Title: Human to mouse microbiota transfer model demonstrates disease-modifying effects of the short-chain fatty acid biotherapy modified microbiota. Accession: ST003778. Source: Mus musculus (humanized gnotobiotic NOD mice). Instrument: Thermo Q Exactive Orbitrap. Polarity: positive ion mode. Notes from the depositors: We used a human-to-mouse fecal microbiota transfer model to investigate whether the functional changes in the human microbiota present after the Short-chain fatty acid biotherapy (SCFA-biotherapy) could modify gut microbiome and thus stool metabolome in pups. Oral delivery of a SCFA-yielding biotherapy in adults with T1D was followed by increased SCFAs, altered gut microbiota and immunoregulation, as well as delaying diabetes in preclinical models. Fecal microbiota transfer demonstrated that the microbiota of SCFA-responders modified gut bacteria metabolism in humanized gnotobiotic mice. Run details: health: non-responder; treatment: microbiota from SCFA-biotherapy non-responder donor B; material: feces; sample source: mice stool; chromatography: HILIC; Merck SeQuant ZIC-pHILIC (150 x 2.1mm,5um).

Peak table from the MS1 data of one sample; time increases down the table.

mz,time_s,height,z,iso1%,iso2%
249.1851,1645,1.0e6,-,-,-
199.1699,1645,1.0e6,-,-,-
228.1962,1646,4.5e6,1,10,-
177.0551,1646,3.7e6,-,-,-
238.1445,1646,1.4e6,-,-,-
155.1182,1646,1.4e6,-,-,-
192.1389,1646,1.3e6,-,-,-
295.2381,1646,1.2e6,-,-,-
144.1386,1646,3.7e6,1,16,-
238.1808,1646,1.8e6,-,-,-
393.3123,1646,1.3e6,-,-,-
275.1756,1646,1.2e6,-,-,-
217.1077,1647,1.8e6,-,-,-
272.2589,1647,1.2e6,-,-,-
338.3421,1647,9.9e5,-,-,-
400.2446,1648,4.8e6,1,22,-
172.1336,1648,2.7e6,-,-,-
340.2942,1648,1.9e6,-,-,-
498.3435,1648,1.6e6,-,-,-
209.1653,1648,1.6e6,-,-,-
254.1753,1648,1.3e6,-,-,-
243.2070,1648,1.3e6,-,-,-
123.0555,1648,1.0e6,-,-,-
222.1493,1649,3.3e6,-,-,-
383.2176,1649,3.0e6,-,-,-
172.1700,1649,2.2e6,-,-,-
207.1596,1649,1.3e6,-,-,-
197.1291,1649,1.1e6,-,-,-
215.1758,1649,1.1e6,-,-,-
227.6775,1650,2.9e6,-,-,-
114.0915,1650,1.8e6,-,-,-
453.2783,1650,1.5e6,-,-,-
228.2325,1651,1.6e6,-,-,-
462.3507,1652,1.2e6,-,-,-
475.3257,1654,2.4e6,-,-,-
405.1995,1654,1.2e6,-,-,-
342.2661,1654,1.2e6,-,-,-
316.1892,1655,1.5e6,-,-,-
208.1702,1655,1.1e6,-,-,-
351.2507,1657,5.0e6,1,12,-
277.2301,1657,2.2e6,2,25,-
698.5447,1657,1.0e6,-,-,-
225.1966,1657,3.4e6,-,-,-
150.1128,1657,1.0e6,-,-,-
340.3030,1658,2.6e6,2,42,-
453.4103,1658,1.6e6,-,-,-
227.1993,1658,1.0e6,-,-,-
236.0744,1658,1.0e6,-,-,-
682.5203,1659,1.5e6,-,-,-
180.1025,1659,1.2e6,-,-,-
234.1340,1659,1.2e6,-,-,-
701.4946,1660,3.4e6,-,-,-
198.0049,1669,1.4e6,-,-,-
340.2041,1671,1.5e6,-,-,-
702.4958,1671,1.4e6,-,-,-
340.2167,1672,2.7e6,2,38,-
351.7520,1673,2.9e6,-,-,-
343.3070,1673,9.9e5,-,-,-
85.0640,1674,1.2e6,-,-,-
340.2263,1676,2.2e6,-,-,-
453.2917,1676,1.2e6,-,-,-
331.2545,1678,2.5e6,-,-,-
340.3158,1682,1.3e6,-,-,-
340.1924,1683,1.1e6,-,-,-
331.7558,1684,1.2e6,-,-,-
112.0871,1691,1.8e6,-,-,-
151.0329,1756,1.5e6,1,10,6
